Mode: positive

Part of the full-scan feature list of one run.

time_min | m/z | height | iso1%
9.22 | 142.993 | 3.5e1 | -
9.32 | 100.959 | 3.4e1 | -
9.35 | 187.926 | 3.7e1 | -
9.37 | 139.991 | 8.8e1 | -
9.51 | 145.958 | 8.4e1 | -
9.52 | 184.989 | 8.7e1 | -
9.52 | 101.968 | 5.9e1 | -
9.68 | 100.961 | 4.0e1 | -
9.68 | 186.985 | 4.0e1 | -
9.78 | 140.997 | 7.3e1 | -
9.83 | 187.931 | 3.5e1 | -
9.85 | 142.994 | 3.7e1 | -
9.90 | 100.014 | 1.1e2 | -
9.93 | 111.019 | 4.7e2 | -
9.93 | 112.018 | 2.4e2 | -
9.95 | 184.987 | 7.6e1 | -
9.98 | 186.978 | 5.1e1 | -
9.98 | 141.987 | 4.8e1 | -
9.98 | 113.963 | 3.7e1 | -
10.03 | 140.953 | 3.6e1 | -
10.13 | 253.218 | 3.9e1 | -
10.17 | 100.960 | 3.3e1 | -
10.22 | 182.965 | 5.3e1 | -
10.22 | 125.968 | 3.8e1 | -
10.24 | 178.992 | 3.1e1 | -
10.29 | 113.964 | 3.6e1 | -
10.34 | 140.997 | 7.1e1 | -
10.34 | 140.955 | 4.1e1 | -
10.36 | 100.964 | 4.0e1 | -
10.47 | 187.927 | 3.5e1 | -
10.49 | 354.287 | 6.3e1 | -
10.51 | 141.959 | 3.8e1 | -
10.54 | 101.968 | 5.9e1 | -
10.58 | 158.963 | 6.3e1 | -
10.61 | 140.993 | 7.0e1 | -
10.61 | 140.957 | 4.3e1 | -
10.80 | 186.979 | 4.7e1 | -
10.80 | 158.963 | 4.3e1 | -
10.90 | 187.928 | 3.6e1 | -
10.92 | 113.968 | 3.6e1 | -
11.00 | 145.958 | 8.4e1 | -
11.09 | 154.969 | 4.8e1 | -
11.16 | 158.965 | 4.3e1 | -
11.16 | 142.993 | 3.3e1 | -
11.24 | 186.979 | 4.2e1 | -
11.26 | 138.982 | 7.5e1 | -
11.26 | 182.964 | 3.8e1 | -
11.27 | 113.965 | 3.4e1 | -
11.31 | 141.984 | 4.3e1 | -
11.50 | 140.996 | 7.7e1 | -
11.50 | 186.985 | 4.7e1 | -
11.50 | 137.967 | 3.7e1 | -
11.55 | 141.988 | 3.6e1 | -
11.61 | 142.993 | 3.5e1 | -
11.80 | 117.963 | 5.1e1 | -
11.89 | 616.474 | 3.4e1 | 44
11.90 | 572.437 | 6.9e1 | -
11.92 | 528.417 | 8.7e1 | 35
11.92 | 572.443 | 5.7e1 | 36
11.92 | 113.966 | 3.5e1 | -
11.95 | 484.389 | 1.1e2 | 24
11.97 | 440.364 | 9.2e1 | 30
11.97 | 396.333 | 4.2e1 | -
11.97 | 186.979 | 3.9e1 | -
12.01 | 379.305 | 3.1e1 | -
12.09 | 140.993 | 7.0e1 | -
12.09 | 182.964 | 4.8e1 | -
12.31 | 140.995 | 6.8e1 | -
12.50 | 111.522 | 7.4e1 | -
12.50 | 276.054 | 6.2e1 | -
12.50 | 381.089 | 5.3e1 | -
12.50 | 205.090 | 4.8e1 | -
12.50 | 137.967 | 3.6e1 | -
12.52 | 149.027 | 1.1e2 | 11
12.52 | 219.992 | 3.5e1 | -
12.67 | 186.982 | 4.4e1 | -
12.70 | 140.996 | 7.4e1 | -
12.75 | 139.991 | 8.4e1 | -
12.86 | 182.966 | 5.6e1 | -
12.91 | 112.520 | 4.9e1 | -
12.91 | 141.986 | 4.1e1 | -
12.91 | 142.996 | 3.1e1 | -
13.11 | 182.965 | 3.9e1 | -
13.25 | 113.018 | 4.7e1 | -
13.25 | 186.982 | 4.3e1 | -
13.35 | 184.989 | 8.4e1 | 14
13.38 | 141.987 | 3.6e1 | -
13.40 | 182.966 | 4.4e1 | -
13.50 | 243.891 | 3.3e1 | -
13.62 | 614.491 | 3.2e1 | -
13.64 | 570.465 | 3.6e1 | -
13.74 | 140.998 | 6.4e1 | -
13.74 | 746.568 | 4.4e1 | -
13.76 | 702.541 | 5.7e1 | -
13.76 | 112.520 | 4.9e1 | -
13.76 | 186.985 | 3.8e1 | -
13.79 | 658.521 | 6.4e1 | -
13.83 | 614.482 | 5.5e1 | -
13.84 | 139.991 | 5.7e1 | -
13.86 | 658.515 | 6.4e1 | -
13.88 | 614.494 | 6.5e1 | 44
13.89 | 570.461 | 6.3e1 | 47
13.94 | 526.437 | 5.7e1 | -
14.00 | 482.411 | 4.7e1 | -
14.01 | 702.547 | 4.4e1 | -
14.10 | 101.074 | 3.8e1 | -
14.15 | 182.964 | 4.2e1 | -
14.18 | 614.485 | 5.9e1 | -
14.20 | 526.432 | 5.8e1 | -
14.27 | 482.410 | 4.4e1 | 42
14.42 | 614.488 | 3.7e1 | -
14.52 | 256.264 | 5.3e2 | 17
14.56 | 482.406 | 3.2e1 | -
14.59 | 637.311 | 3.2e2 | -
14.59 | 367.630 | 3.2e1 | -
14.61 | 654.338 | 8.9e1 | -
14.68 | 243.887 | 3.5e1 | -
14.68 | 614.481 | 3.1e1 | -
14.73 | 270.280 | 1.2e2 | -
14.78 | 282.277 | 1.0e3 | -
14.78 | 283.285 | 2.9e2 | 15
14.78 | 184.986 | 3.6e1 | -
14.78 | 265.256 | 3.2e1 | -
14.86 | 614.491 | 3.1e1 | 32
14.90 | 182.965 | 3.1e1 | -
14.91 | 282.280 | 5.0e2 | -
14.95 | 484.394 | 3.5e1 | 43
15.02 | 308.297 | 1.1e2 | -
15.12 | 440.358 | 3.6e1 | -
15.13 | 144.985 | 3.7e1 | -
15.17 | 243.889 | 5.6e1 | -
15.19 | 147.938 | 3.8e1 | -
15.20 | 140.996 | 3.6e1 | -
15.24 | 182.962 | 3.9e1 | -
15.24 | 101.012 | 3.5e1 | -
15.25 | 371.104 | 5.4e1 | -
15.27 | 138.982 | 3.7e1 | -
15.32 | 243.886 | 5.7e1 | 16
15.32 | 111.521 | 3.2e1 | -
15.34 | 334.312 | 9.2e1 | -
15.34 | 528.406 | 3.3e1 | -
15.37 | 144.987 | 4.6e1 | -
15.37 | 184.989 | 4.4e1 | -
15.41 | 271.275 | 6.4e2 | 22
15.41 | 256.265 | 3.7e1 | -
15.41 | 614.483 | 3.6e1 | -
15.41 | 240.270 | 3.2e1 | -
15.44 | 140.995 | 3.4e1 | -
15.54 | 339.345 | 3.8e1 | -
15.61 | 338.346 | 1.3e2 | -
15.63 | 384.349 | 6.7e1 | -
15.63 | 106.909 | 3.2e1 | -
15.66 | 335.283 | 3.2e1 | -
15.70 | 484.392 | 5.6e1 | -
15.73 | 408.934 | 1.4e2 | -
15.73 | 395.224 | 6.5e1 | -
15.73 | 407.931 | 4.3e1 | -
15.75 | 406.937 | 9.8e1 | -
15.75 | 410.932 | 6.2e1 | -
15.75 | 243.889 | 6.1e1 | -
15.75 | 409.931 | 3.9e1 | -
15.80 | 526.431 | 4.3e1 | -
15.81 | 528.415 | 3.8e1 | -
15.81 | 614.489 | 3.1e1 | -
15.88 | 285.301 | 2.7e2 | -
15.88 | 570.468 | 3.9e1 | 41
15.97 | 311.317 | 8.4e2 | 16
15.97 | 293.288 | 1.0e2 | -
15.97 | 570.458 | 3.2e1 | -
15.98 | 200.166 | 1.4e2 | -
16.09 | 440.362 | 4.5e1 | -
16.10 | 311.311 | 3.8e1 | -
16.12 | 336.326 | 7.6e2 | 30
16.12 | 228.199 | 5.2e1 | -
16.14 | 268.229 | 9.1e1 | -
16.22 | 628.200 | 8.2e1 | -
16.22 | 336.322 | 5.7e1 | -
16.22 | 484.391 | 4.7e1 | -
16.29 | 102.092 | 3.4e1 | -
16.32 | 102.130 | 4.3e1 | -
16.38 | 106.908 | 5.4e1 | -
16.39 | 147.935 | 1.2e2 | -
16.39 | 105.957 | 4.1e1 | -
16.44 | 101.072 | 1.7e2 | -
16.44 | 108.908 | 4.8e1 | -
16.46 | 149.935 | 1.1e2 | -
16.46 | 324.331 | 3.7e1 | -
16.48 | 103.959 | 8.3e1 | 5
16.49 | 610.190 | 4.1e2 | 59
16.51 | 638.221 | 4.8e1 | -
16.53 | 639.224 | 3.3e1 | -
16.63 | 391.287 | 2.9e2 | 27
16.63 | 279.162 | 3.1e1 | -
16.65 | 146.983 | 7.1e1 | -
16.83 | 536.168 | 1.8e2 | -
16.83 | 537.169 | 1.0e2 | -
16.83 | 538.175 | 7.9e1 | -
16.95 | 675.683 | 2.8e2 | -
16.95 | 228.198 | 1.8e2 | 18
16.97 | 339.347 | 5.9e2 | -
16.99 | 338.338 | 1.2e3 | -
17.09 | 236.967 | 3.6e1 | -
17.31 | 149.935 | 9.0e1 | -
17.31 | 685.211 | 6.1e1 | -
17.31 | 686.198 | 4.1e1 | 63
17.35 | 234.967 | 3.8e1 | -
17.48 | 236.966 | 4.4e1 | -
17.48 | 105.954 | 3.1e1 | -
17.50 | 105.957 | 3.2e1 | -
17.60 | 102.129 | 1.5e2 | 11
17.60 | 102.093 | 4.4e1 | -
17.65 | 445.316 | 3.8e1 | -
17.67 | 217.106 | 4.7e1 | -
17.68 | 401.287 | 4.4e1 | 28
17.70 | 226.954 | 5.4e1 | -
17.75 | 236.967 | 5.0e1 | -
17.77 | 234.967 | 4.9e1 | -
17.80 | 142.994 | 4.9e2 | -
17.82 | 144.984 | 2.0e2 | -
17.82 | 100.015 | 1.7e2 | -
17.82 | 248.870 | 8.5e1 | -
17.82 | 285.911 | 5.0e1 | -
17.84 | 154.971 | 2.3e2 | -
17.84 | 155.975 | 7.4e1 | -
17.84 | 183.971 | 4.0e1 | -
17.86 | 178.995 | 1.0e2 | -
17.86 | 126.972 | 7.3e1 | -
17.86 | 124.961 | 7.1e1 | -
17.86 | 165.991 | 5.6e1 | -
17.87 | 271.895 | 5.6e1 | -
17.89 | 108.965 | 1.1e2 | -
17.89 | 110.978 | 6.1e1 | -
17.89 | 158.008 | 5.8e1 | -
17.89 | 275.892 | 5.6e1 | -
17.89 | 147.962 | 4.0e1 | -
17.89 | 291.880 | 3.3e1 | -
17.91 | 270.889 | 6.7e1 | -
17.91 | 110.020 | 4.2e1 | -
17.92 | 141.960 | 4.7e2 | 16
17.96 | 114.972 | 1.2e2 | -
17.96 | 112.961 | 1.0e2 | -
17.96 | 246.869 | 5.8e1 | -
17.96 | 111.979 | 4.8e1 | -
17.96 | 478.696 | 4.4e1 | -
17.96 | 413.786 | 4.0e1 | -
17.96 | 185.991 | 3.2e1 | -
17.97 | 113.965 | 3.7e2 | -
17.97 | 304.860 | 1.5e2 | -
17.97 | 159.970 | 8.6e1 | -
17.97 | 117.938 | 7.5e1 | -
17.97 | 291.826 | 6.4e1 | -
17.97 | 299.875 | 6.0e1 | -
17.97 | 142.991 | 6.0e1 | -
17.97 | 329.854 | 5.5e1 | -
17.97 | 289.827 | 4.6e1 | -
17.99 | 158.962 | 5.1e2 | -
17.99 | 145.933 | 1.0e2 | -
17.99 | 259.857 | 1.0e2 | -
17.99 | 257.854 | 9.0e1 | -
17.99 | 330.849 | 7.1e1 | -
17.99 | 442.767 | 5.7e1 | -
17.99 | 288.826 | 4.9e1 | -
17.99 | 126.967 | 4.9e1 | -
17.99 | 144.981 | 4.8e1 | -
17.99 | 406.767 | 4.6e1 | -
17.99 | 449.774 | 4.6e1 | -
17.99 | 297.872 | 4.5e1 | -
17.99 | 437.768 | 4.1e1 | -
17.99 | 328.845 | 4.0e1 | -
17.99 | 290.830 | 3.2e1 | -
18.01 | 130.969 | 9.7e1 | -
18.01 | 261.858 | 6.1e1 | -
18.01 | 548.655 | 4.7e1 | -
18.01 | 272.871 | 4.5e1 | -
18.01 | 416.786 | 3.9e1 | -
18.01 | 453.787 | 3.8e1 | -
18.03 | 128.954 | 1.6e2 | -
18.03 | 302.858 | 1.4e2 | -
18.03 | 301.860 | 1.2e2 | -
18.03 | 300.862 | 1.0e2 | -
18.03 | 443.761 | 7.8e1 | -
18.03 | 441.769 | 7.5e1 | -
18.03 | 447.776 | 6.1e1 | -
18.03 | 255.854 | 6.0e1 | -
18.03 | 400.750 | 4.8e1 | -
18.03 | 448.769 | 4.6e1 | -
18.03 | 438.767 | 3.8e1 | -
18.04 | 443.773 | 6.9e1 | -
18.04 | 156.974 | 6.1e1 | -
18.04 | 287.890 | 6.0e1 | -
18.04 | 444.769 | 5.9e1 | -
18.04 | 440.770 | 4.3e1 | -
18.04 | 519.681 | 3.9e1 | -
18.04 | 399.746 | 3.7e1 | -
18.04 | 293.877 | 3.7e1 | -
18.04 | 549.656 | 3.4e1 | -
18.04 | 517.671 | 3.2e1 | -
18.06 | 298.860 | 1.2e2 | -
18.06 | 253.859 | 5.1e1 | -
18.06 | 410.790 | 4.8e1 | -
18.06 | 544.644 | 4.8e1 | -
18.06 | 404.753 | 4.4e1 | -
18.06 | 411.763 | 3.5e1 | -
18.06 | 436.763 | 3.3e1 | -
18.06 | 545.652 | 3.3e1 | -
18.08 | 401.751 | 5.6e1 | -
18.08 | 402.747 | 4.9e1 | -
18.08 | 405.752 | 4.5e1 | -
18.08 | 478.706 | 3.9e1 | -
18.08 | 289.888 | 3.5e1 | -
18.11 | 446.771 | 6.0e1 | -
18.13 | 259.857 | 7.5e1 | -
18.13 | 332.852 | 5.9e1 | -
18.16 | 449.773 | 3.5e1 | -
18.21 | 442.759 | 3.5e1 | -
18.23 | 114.968 | 6.9e1 | -
18.23 | 142.992 | 3.8e1 | -
18.25 | 125.969 | 4.2e1 | -
18.35 | 272.872 | 3.1e1 | -
18.42 | 446.759 | 3.5e1 | -
18.42 | 159.968 | 3.4e1 | -
18.54 | 259.854 | 3.3e1 | -
18.59 | 137.966 | 3.7e1 | -
18.69 | 114.962 | 7.7e1 | -
18.69 | 116.957 | 3.3e1 | -
18.81 | 287.848 | 3.3e1 | -
18.82 | 125.969 | 3.6e1 | -
18.82 | 405.753 | 3.4e1 | -
18.88 | 186.973 | 1.3e2 | -
18.88 | 161.971 | 3.3e1 | -
18.89 | 289.845 | 4.9e1 | -
18.93 | 117.963 | 3.6e1 | -
19.01 | 113.943 | 3.1e1 | -
19.03 | 142.996 | 5.7e1 | -
19.13 | 125.968 | 3.7e1 | -
19.20 | 147.955 | 4.4e1 | -
19.30 | 117.962 | 3.7e1 | -
19.32 | 186.974 | 9.9e1 | -
19.37 | 141.986 | 4.3e1 | -
19.37 | 125.967 | 3.8e1 | -
